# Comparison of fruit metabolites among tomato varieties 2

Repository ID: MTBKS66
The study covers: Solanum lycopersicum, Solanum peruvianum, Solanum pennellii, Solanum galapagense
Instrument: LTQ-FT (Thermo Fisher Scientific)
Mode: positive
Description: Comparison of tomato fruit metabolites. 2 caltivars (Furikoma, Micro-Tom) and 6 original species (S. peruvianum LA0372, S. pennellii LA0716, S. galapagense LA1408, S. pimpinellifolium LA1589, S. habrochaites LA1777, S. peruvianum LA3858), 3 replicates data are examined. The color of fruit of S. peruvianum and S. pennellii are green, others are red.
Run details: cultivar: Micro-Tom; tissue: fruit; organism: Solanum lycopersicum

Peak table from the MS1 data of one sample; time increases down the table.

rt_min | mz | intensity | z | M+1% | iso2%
3.78 | 1217.559 | 1.6e4 | - | - | -
3.78 | 1139.661 | 1.5e4 | - | - | -
3.78 | 570.315 | 6.0e3 | - | - | -
3.81 | 415.702 | 5.8e3 | - | - | -
3.86 | 377.043 | 8.0e3 | - | - | -
3.86 | 579.272 | 6.5e3 | - | - | -
3.86 | 359.743 | 5.6e3 | - | - | -
3.89 | 379.039 | 9.3e3 | - | - | -
3.91 | 312.999 | 1.6e4 | - | - | -
3.91 | 313.993 | 1.3e4 | - | - | -
3.91 | 641.274 | 8.0e3 | - | - | -
3.91 | 1219.583 | 6.7e3 | - | - | -
3.91 | 1217.505 | 5.1e3 | 1 | 75 | -
3.97 | 415.201 | 1.2e4 | - | - | -
3.99 | 1217.574 | 2.1e4 | - | - | -
3.99 | 553.933 | 1.1e4 | - | - | -
3.99 | 558.588 | 1.1e4 | - | - | -
3.99 | 1360.774 | 7.9e3 | - | - | -
3.99 | 610.243 | 5.1e3 | - | - | -
4.08 | 539.610 | 8.4e3 | - | - | -
4.08 | 309.987 | 4.3e3 | - | - | -
4.10 | 394.310 | 6.0e3 | - | - | -
4.10 | 570.316 | 3.3e3 | - | - | -
4.13 | 578.314 | 6.9e3 | - | - | -
4.16 | 1102.707 | 3.8e4 | - | - | -
4.16 | 810.938 | 2.5e4 | - | - | -
4.16 | 829.394 | 2.3e4 | 1 | 36 | -
4.16 | 1218.578 | 1.6e4 | - | - | -
4.16 | 312.999 | 1.3e4 | - | - | -
4.16 | 359.750 | 8.0e3 | - | - | -
4.16 | 1361.770 | 7.5e3 | - | - | -
4.18 | 553.253 | 7.8e3 | 3 | 95 | -
4.18 | 571.331 | 4.6e3 | - | - | -
4.21 | 811.890 | 8.0e3 | - | - | -
4.24 | 309.006 | 4.8e4 | - | - | -
4.24 | 1101.721 | 4.7e4 | 1 | 64 | -
4.24 | 1218.594 | 1.1e4 | - | - | -
4.24 | 607.272 | 8.0e3 | 1 | 55 | -
4.24 | 821.413 | 7.9e3 | - | - | -
4.24 | 830.405 | 4.9e3 | - | - | -
4.29 | 611.277 | 9.0e3 | - | - | -
4.29 | 1218.513 | 4.4e3 | - | - | -
4.35 | 811.439 | 1.1e4 | - | - | -
4.35 | 265.951 | 6.3e3 | - | - | -
4.35 | 1123.643 | 5.6e3 | - | - | -
4.37 | 265.954 | 5.4e4 | - | - | -
4.37 | 267.951 | 5.4e4 | - | - | -
4.37 | 310.006 | 4.0e3 | - | - | -
4.40 | 309.995 | 7.1e4 | - | - | -
4.40 | 1218.576 | 1.7e4 | - | - | -
4.40 | 380.033 | 1.6e4 | - | - | -
4.40 | 415.199 | 1.5e4 | - | - | -
4.40 | 539.627 | 1.1e4 | - | - | -
4.40 | 1114.559 | 9.8e3 | - | - | -
4.40 | 558.923 | 7.9e3 | - | - | -
4.40 | 235.175 | 4.6e3 | - | - | -
4.43 | 377.042 | 7.7e3 | - | - | -
4.43 | 812.924 | 5.0e3 | - | - | -
4.45 | 610.316 | 4.3e3 | - | - | -
4.48 | 309.005 | 5.3e4 | - | - | -
4.48 | 311.003 | 5.0e4 | - | - | -
4.48 | 553.268 | 3.5e4 | 3 | 71 | -
4.48 | 810.885 | 3.2e4 | - | - | -
4.48 | 830.398 | 1.1e4 | - | - | -
4.48 | 611.278 | 1.0e4 | - | - | -
4.48 | 819.922 | 8.7e3 | - | - | -
4.48 | 269.812 | 6.8e3 | - | - | -
4.48 | 821.918 | 6.3e3 | - | - | -
4.53 | 269.949 | 1.6e4 | - | - | -
4.56 | 811.884 | 5.1e3 | - | - | -
4.61 | 1102.709 | 4.0e4 | 1 | 37 | -
4.61 | 1217.565 | 2.9e4 | - | - | -
4.61 | 810.938 | 2.8e4 | - | - | -
4.61 | 1115.065 | 1.6e4 | - | - | -
4.61 | 612.293 | 1.4e4 | - | - | -
4.61 | 1140.665 | 1.4e4 | - | - | -
4.61 | 377.042 | 1.1e4 | - | - | -
4.61 | 625.278 | 8.8e3 | - | - | -
4.61 | 1495.766 | 8.6e3 | - | - | -
4.61 | 1219.568 | 8.1e3 | - | - | -
4.61 | 818.395 | 5.0e3 | 2 | 80 | -
4.64 | 313.993 | 1.0e4 | - | - | -
4.64 | 834.922 | 8.4e3 | - | - | -
4.67 | 553.263 | 3.0e4 | - | - | -
4.67 | 1115.561 | 8.5e3 | - | - | -
4.67 | 810.470 | 6.3e3 | 2 | 76 | -
4.67 | 818.989 | 6.0e3 | - | - | -
4.67 | 1218.507 | 5.0e3 | - | - | -
4.67 | 236.181 | 3.2e3 | - | - | -
4.69 | 553.253 | 1.1e4 | - | - | -
4.69 | 607.255 | 4.6e3 | - | - | -
4.72 | 1217.579 | 1.9e4 | - | - | -
4.72 | 309.988 | 4.2e3 | - | - | -
4.75 | 553.598 | 2.3e4 | - | - | -
4.75 | 415.449 | 1.3e4 | - | - | -
4.75 | 1361.773 | 5.3e3 | - | - | -
4.80 | 1115.078 | 1.1e4 | - | - | -
4.80 | 1217.509 | 5.4e3 | - | - | -
4.83 | 829.895 | 2.0e4 | - | - | -
4.83 | 1125.695 | 8.6e3 | - | - | -
4.83 | 611.277 | 8.5e3 | - | - | -
4.94 | 810.938 | 2.7e4 | - | - | -
4.94 | 1360.769 | 1.4e4 | - | - | -
4.94 | 811.438 | 1.2e4 | - | - | -
4.94 | 1080.562 | 8.1e3 | - | - | -
4.94 | 810.847 | 7.9e3 | - | - | -
4.94 | 1123.642 | 7.7e3 | - | - | -
4.94 | 812.927 | 7.6e3 | - | - | -
4.94 | 579.272 | 6.3e3 | - | - | -
4.99 | 829.395 | 2.2e4 | - | - | -
4.99 | 539.622 | 8.9e3 | - | - | -
4.99 | 578.314 | 5.9e3 | - | - | -
5.02 | 378.036 | 6.4e4 | - | - | -
5.02 | 834.416 | 1.5e4 | 1 | 45 | -
5.02 | 378.031 | 1.1e4 | - | - | -
5.04 | 267.951 | 5.7e4 | - | - | -
5.04 | 311.002 | 5.0e4 | - | - | -
5.04 | 265.955 | 4.7e4 | - | - | -
5.04 | 540.949 | 1.6e4 | - | - | -
5.04 | 553.933 | 1.5e4 | - | - | -
5.04 | 359.748 | 7.9e3 | - | - | -
5.04 | 571.330 | 7.0e3 | - | - | -
5.04 | 359.742 | 6.8e3 | - | - | -
5.07 | 1123.688 | 3.0e4 | - | - | -
5.09 | 359.752 | 8.5e3 | - | - | -
5.09 | 610.316 | 4.7e3 | - | - | -
5.15 | 1103.719 | 1.1e4 | - | - | -
5.26 | 1119.737 | 1.2e4 | - | - | -
5.26 | 1123.644 | 4.8e3 | - | - | -
5.28 | 236.184 | 3.2e4 | - | - | -
5.28 | 415.199 | 1.7e4 | - | - | -
5.28 | 269.948 | 1.3e4 | - | - | -
5.28 | 579.272 | 8.9e3 | - | - | -
5.28 | 376.034 | 8.8e3 | - | - | -
5.28 | 1219.576 | 6.8e3 | - | - | -
5.28 | 818.395 | 5.5e3 | - | - | -
5.28 | 610.244 | 4.7e3 | - | - | -
5.37 | 821.917 | 8.3e3 | - | - | -
5.37 | 1080.897 | 6.6e3 | - | - | -
5.39 | 1361.777 | 9.8e3 | - | - | -
5.42 | 309.005 | 4.6e4 | - | - | -
5.42 | 558.589 | 8.7e3 | - | - | -
5.47 | 309.006 | 4.0e4 | - | - | -
5.50 | 269.948 | 1.6e4 | - | - | -
5.50 | 1114.567 | 1.1e4 | - | - | -
5.50 | 553.933 | 1.0e4 | - | - | -
5.53 | 810.379 | 4.9e4 | - | - | -
5.53 | 1115.052 | 1.8e4 | - | - | -
5.53 | 818.895 | 8.9e3 | - | - | -
5.53 | 811.455 | 8.5e3 | - | - | -
5.55 | 830.399 | 9.7e3 | - | - | -
5.58 | 810.437 | 3.6e4 | 2 | 85 | -
5.58 | 312.999 | 1.7e4 | - | - | -
5.58 | 1361.267 | 1.0e4 | - | - | -
5.58 | 359.749 | 9.5e3 | - | - | -
5.58 | 625.280 | 8.9e3 | - | - | -
5.61 | 376.034 | 8.6e3 | - | - | -
5.61 | 641.273 | 4.8e3 | - | - | -
5.63 | 539.615 | 1.0e4 | - | - | -
5.66 | 267.951 | 4.8e4 | - | - | -
5.66 | 811.402 | 3.6e4 | - | - | -
5.66 | 415.450 | 1.7e4 | - | - | -
5.66 | 269.948 | 1.4e4 | - | - | -
5.66 | 609.241 | 1.4e4 | - | - | -
5.66 | 611.278 | 1.2e4 | - | - | -
5.66 | 359.744 | 1.0e4 | - | - | -
5.66 | 215.849 | 8.3e3 | - | - | -
5.77 | 558.922 | 4.9e3 | - | - | -
5.79 | 312.999 | 1.1e4 | - | - | -
5.79 | 313.993 | 8.1e3 | - | - | -
5.82 | 1115.570 | 1.0e4 | - | - | -
5.82 | 1125.694 | 8.8e3 | - | - | -
5.82 | 1218.515 | 6.3e3 | - | - | -
5.82 | 308.009 | 5.8e3 | - | - | -
5.82 | 1103.664 | 4.5e3 | - | - | -
5.85 | 265.955 | 4.3e4 | - | - | -
5.87 | 378.031 | 9.1e3 | - | - | -
5.87 | 821.921 | 4.9e3 | - | - | -
5.87 | 811.887 | 3.7e3 | - | - | -
5.98 | 309.005 | 5.1e4 | - | - | -
5.98 | 311.002 | 5.0e4 | - | - | -
5.98 | 1102.706 | 3.1e4 | - | - | -
5.98 | 269.949 | 1.5e4 | - | - | -
5.98 | 834.418 | 1.4e4 | - | - | -
5.98 | 269.811 | 7.6e3 | - | - | -
5.98 | 579.273 | 7.0e3 | - | - | -
5.98 | 265.951 | 4.7e3 | - | - | -
6.01 | 810.939 | 2.0e4 | - | - | -
6.01 | 313.993 | 9.3e3 | - | - | -
6.01 | 265.957 | 3.5e3 | - | - | -
6.03 | 310.998 | 8.5e3 | - | - | -
6.03 | 821.911 | 6.2e3 | - | - | -
6.03 | 810.846 | 6.0e3 | - | - | -
6.03 | 269.813 | 6.0e3 | - | - | -
6.03 | 266.958 | 5.6e3 | - | - | -
6.03 | 1217.507 | 4.8e3 | - | - | -
6.06 | 309.988 | 4.5e3 | - | - | -
6.09 | 267.951 | 4.7e4 | - | - | -
6.09 | 312.999 | 1.3e4 | - | - | -
6.09 | 578.314 | 6.7e3 | - | - | -
6.20 | 381.080 | 6.8e4 | - | - | -
6.20 | 487.159 | 2.9e4 | - | - | -
6.20 | 464.137 | 2.8e4 | - | - | -
6.20 | 355.120 | 2.4e4 | - | - | -
6.23 | 204.087 | 7.6e4 | - | - | -
6.23 | 626.198 | 3.9e4 | - | - | -
6.23 | 302.091 | 3.8e4 | - | - | -
6.26 | 667.231 | 7.1e4 | 1 | 32 | -
6.26 | 284.080 | 5.3e4 | - | - | -
6.26 | 343.124 | 4.6e4 | - | - | -
6.26 | 517.177 | 4.1e4 | - | - | -
6.26 | 325.122 | 2.8e4 | - | - | -
6.26 | 360.150 | 2.6e4 | - | - | -
6.26 | 806.263 | 2.3e4 | - | - | -
6.26 | 147.076 | 1.9e4 | - | - | -
6.26 | 540.612 | 1.7e4 | - | - | -
6.26 | 325.097 | 9.5e3 | - | - | -
6.29 | 543.132 | 2.7e4 | - | - | -
6.29 | 249.206 | 2.6e4 | - | - | -
6.29 | 385.134 | 2.6e4 | - | - | -
6.29 | 191.101 | 2.1e4 | - | - | -
6.29 | 421.155 | 2.0e4 | - | - | -
6.31 | 476.161 | 6.8e4 | - | - | -
6.31 | 376.034 | 3.2e4 | - | - | -
6.31 | 535.188 | 2.1e4 | - | - | -
6.31 | 249.037 | 2.1e4 | - | - | -
6.31 | 810.435 | 8.7e3 | - | - | -
6.34 | 234.097 | 7.5e4 | - | - | -
6.34 | 343.123 | 4.6e4 | - | - | -
6.34 | 360.150 | 4.3e4 | - | - | -
6.34 | 533.219 | 3.4e4 | - | - | -
6.34 | 427.095 | 3.3e4 | - | - | -
6.34 | 446.186 | 3.1e4 | - | - | -
6.36 | 219.027 | 3.9e4 | - | - | -
6.36 | 1103.701 | 1.2e4 | - | - | -
6.36 | 343.117 | 1.1e4 | - | - | -
6.39 | 811.918 | 1.6e4 | - | - | -
6.39 | 279.048 | 1.6e4 | - | - | -
6.39 | 380.028 | 1.1e4 | - | - | -
6.42 | 223.081 | 1.1e4 | - | - | -
6.42 | 810.380 | 8.4e3 | - | - | -
6.44 | 476.197 | 4.2e4 | - | - | -
6.44 | 236.184 | 3.1e4 | - | - | -
6.44 | 441.100 | 2.3e4 | - | - | -
6.44 | 295.103 | 1.1e4 | - | - | -
6.47 | 276.119 | 5.1e4 | - | - | -
6.47 | 818.277 | 3.2e4 | - | - | -
6.47 | 981.974 | 2.4e4 | - | - | -
6.47 | 251.076 | 2.0e4 | - | - | -
6.47 | 189.087 | 1.5e4 | - | - | -
6.50 | 490.170 | 5.6e4 | - | - | -
6.50 | 157.097 | 4.2e4 | - | - | -
6.50 | 364.269 | 3.2e4 | - | - | -
6.50 | 148.060 | 2.7e4 | - | - | -
6.53 | 523.186 | 4.3e4 | - | - | -
6.53 | 1369.470 | 3.6e4 | - | - | -
6.53 | 847.292 | 2.8e4 | - | - | -
6.53 | 449.150 | 2.4e4 | - | - | -
6.53 | 543.132 | 2.2e4 | - | - | -
6.53 | 490.183 | 2.0e4 | - | - | -
6.53 | 1027.326 | 2.0e4 | - | - | -
6.55 | 702.266 | 5.4e4 | 1 | 32 | -
6.55 | 1065.311 | 4.9e4 | - | - | -
6.55 | 610.202 | 3.2e4 | - | - | -
6.55 | 336.048 | 2.5e4 | - | - | -
6.55 | 723.180 | 1.8e4 | - | - | -
6.58 | 138.055 | 5.3e4 | - | - | -
6.58 | 249.206 | 4.9e4 | - | - | -
6.58 | 678.163 | 4.8e4 | - | - | -
6.58 | 1020.278 | 3.3e4 | - | - | -
6.58 | 951.396 | 2.0e4 | - | - | -
6.58 | 353.071 | 1.7e4 | - | - | -
6.58 | 381.035 | 1.7e4 | - | - | -
6.58 | 308.001 | 1.1e4 | - | - | -
6.61 | 161.092 | 7.7e4 | - | - | -
6.61 | 503.208 | 4.2e4 | - | - | -
6.63 | 564.213 | 3.9e4 | - | - | -
6.63 | 222.095 | 1.4e4 | - | - | -
6.66 | 235.202 | 7.4e3 | - | - | -
6.69 | 927.249 | 6.9e4 | - | - | -
6.69 | 631.148 | 4.7e4 | - | - | -
6.69 | 610.219 | 2.3e4 | - | - | -
6.69 | 810.433 | 6.8e3 | - | - | -
6.72 | 335.061 | 6.6e4 | - | - | -
6.72 | 223.081 | 3.1e4 | - | - | -
6.72 | 163.060 | 1.7e4 | - | - | -
6.72 | 441.101 | 8.0e3 | - | - | -
6.75 | 609.270 | 5.8e4 | - | - | -
6.75 | 810.397 | 2.4e4 | 2 | 82 | -
6.75 | 195.088 | 1.2e4 | - | - | -
6.78 | 249.206 | 4.3e4 | - | - | -
6.78 | 609.291 | 2.4e4 | - | - | -
6.78 | 540.612 | 1.7e4 | 3 | 103 | -
6.78 | 207.159 | 1.2e4 | - | - | -
6.81 | 571.226 | 4.4e4 | - | - | -
6.81 | 351.069 | 1.6e4 | - | - | -
6.81 | 308.000 | 1.0e4 | - | - | -
6.81 | 1101.660 | 8.0e3 | - | - | -
6.84 | 1027.383 | 5.3e4 | - | - | -
6.84 | 294.264 | 2.1e4 | - | - | -
6.84 | 295.102 | 1.7e4 | - | - | -
6.84 | 198.185 | 1.4e4 | - | - | -
6.90 | 324.059 | 7.3e4 | - | - | -
6.90 | 258.108 | 5.9e4 | - | - | -
6.92 | 664.116 | 7.7e4 | - | - | -
6.92 | 611.286 | 3.2e4 | - | - | -
6.95 | 610.294 | 1.6e4 | - | - | -
6.95 | 810.934 | 1.2e4 | - | - | -
6.98 | 235.176 | 1.6e4 | - | - | -
7.11 | 1495.750 | 1.9e4 | - | - | -
7.14 | 207.159 | 1.6e4 | - | - | -
7.17 | 811.415 | 6.6e4 | - | - | -
7.17 | 115.087 | 1.7e4 | - | - | -
7.17 | 376.028 | 1.5e4 | - | - | -
7.17 | 378.029 | 1.4e4 | - | - | -
7.20 | 810.371 | 1.4e4 | 1 | 55 | -
7.20 | 340.123 | 8.7e3 | - | - | -
7.23 | 249.206 | 4.8e4 | 1 | 22 | -
7.23 | 236.184 | 3.1e4 | - | - | -
7.23 | 150.058 | 2.2e4 | - | - | -
7.23 | 376.032 | 9.6e3 | - | - | -
7.23 | 344.090 | 9.0e3 | - | - | -
7.25 | 811.916 | 2.5e4 | - | - | -
7.25 | 294.263 | 2.0e4 | - | - | -
7.25 | 818.410 | 1.4e4 | - | - | -
7.28 | 150.058 | 5.6e4 | - | - | -
7.28 | 609.289 | 2.3e4 | - | - | -
7.30 | 191.084 | 3.4e4 | - | - | -
7.30 | 230.989 | 1.7e4 | - | - | -
7.30 | 380.024 | 5.3e3 | - | - | -
7.33 | 245.076 | 2.9e4 | - | - | -
7.33 | 1118.716 | 9.4e3 | - | - | -
7.36 | 235.182 | 1.5e4 | - | - | -
7.39 | 381.035 | 1.7e4 | - | - | -
7.39 | 308.095 | 6.4e3 | - | - | -
7.41 | 191.085 | 6.0e4 | - | - | -
7.41 | 398.256 | 3.7e4 | - | - | -
7.41 | 236.184 | 2.9e4 | - | - | -
7.41 | 356.210 | 2.1e4 | - | - | -
7.44 | 309.997 | 1.5e4 | - | - | -
7.44 | 810.431 | 7.5e3 | 2 | 115 | -
7.50 | 376.041 | 1.9e4 | - | - | -
7.53 | 195.087 | 1.2e4 | - | - | -
7.53 | 907.427 | 1.0e4 | - | - | -
7.53 | 250.209 | 6.1e3 | - | - | -
7.55 | 286.103 | 3.5e4 | - | - | -
7.55 | 382.029 | 1.2e4 | - | - | -
7.58 | 409.019 | 4.4e4 | - | - | -
7.58 | 437.972 | 2.1e4 | - | - | -
7.58 | 1002.938 | 1.5e4 | - | - | -
7.61 | 1101.693 | 6.0e4 | 1 | 68 | -
7.61 | 379.038 | 5.3e4 | - | - | -
7.61 | 377.041 | 5.0e4 | - | - | -
7.61 | 437.103 | 1.6e4 | - | - | -
7.61 | 308.021 | 1.4e4 | - | - | -
7.61 | 424.020 | 1.3e4 | - | - | -
7.61 | 143.118 | 6.6e3 | - | - | -
7.63 | 245.077 | 3.7e4 | - | - | -
7.63 | 308.000 | 1.2e4 | - | - | -
7.63 | 818.913 | 1.1e4 | - | - | -
7.66 | 438.980 | 4.2e4 | - | - | -
7.66 | 599.057 | 1.6e4 | - | - | -
7.66 | 391.284 | 9.9e3 | - | - | -
7.69 | 407.043 | 1.4e4 | - | - | -
7.72 | 404.034 | 3.9e4 | - | - | -
7.72 | 619.056 | 1.6e4 | - | - | -
7.72 | 195.088 | 1.6e4 | - | - | -
7.72 | 381.035 | 1.5e4 | - | - | -
7.72 | 213.097 | 5.2e3 | - | - | -
7.75 | 249.206 | 4.8e4 | - | - | -
7.75 | 596.061 | 3.8e4 | - | - | -
7.75 | 801.306 | 2.1e4 | - | - | -
7.75 | 437.972 | 2.1e4 | - | - | -
7.78 | 193.034 | 5.5e4 | - | - | -
7.78 | 402.087 | 5.1e4 | - | - | -
7.78 | 500.048 | 3.7e4 | - | - | -
7.78 | 1103.698 | 1.6e4 | - | - | -
7.78 | 324.207 | 1.5e4 | - | - | -
7.78 | 234.058 | 1.1e4 | - | - | -
7.78 | 1098.954 | 9.9e3 | - | - | -
7.78 | 215.016 | 8.7e3 | - | - | -
7.81 | 1153.166 | 2.1e4 | 2 | 73 | -
7.81 | 692.074 | 1.7e4 | - | - | -
7.81 | 225.060 | 1.0e4 | - | - | -
7.81 | 1102.665 | 9.0e3 | - | - | -
7.81 | 615.043 | 7.8e3 | - | - | -
7.83 | 385.061 | 6.5e4 | 1 | 16 | -
7.83 | 236.184 | 2.5e4 | - | - | -
7.83 | 577.087 | 2.2e4 | - | - | -
7.83 | 786.140 | 1.4e4 | - | - | -
7.83 | 1249.180 | 1.2e4 | - | - | -
7.86 | 596.562 | 1.3e4 | - | - | -
7.86 | 379.043 | 3.9e3 | - | - | -
7.89 | 249.206 | 4.8e4 | - | - | -
7.89 | 769.114 | 3.7e4 | 1 | 30 | -
7.89 | 631.007 | 2.4e4 | - | - | -
7.89 | 500.549 | 1.7e4 | - | - | -
7.92 | 193.034 | 6.5e4 | - | - | -
7.92 | 540.611 | 2.1e4 | - | - | -
7.92 | 601.036 | 7.5e3 | - | - | -
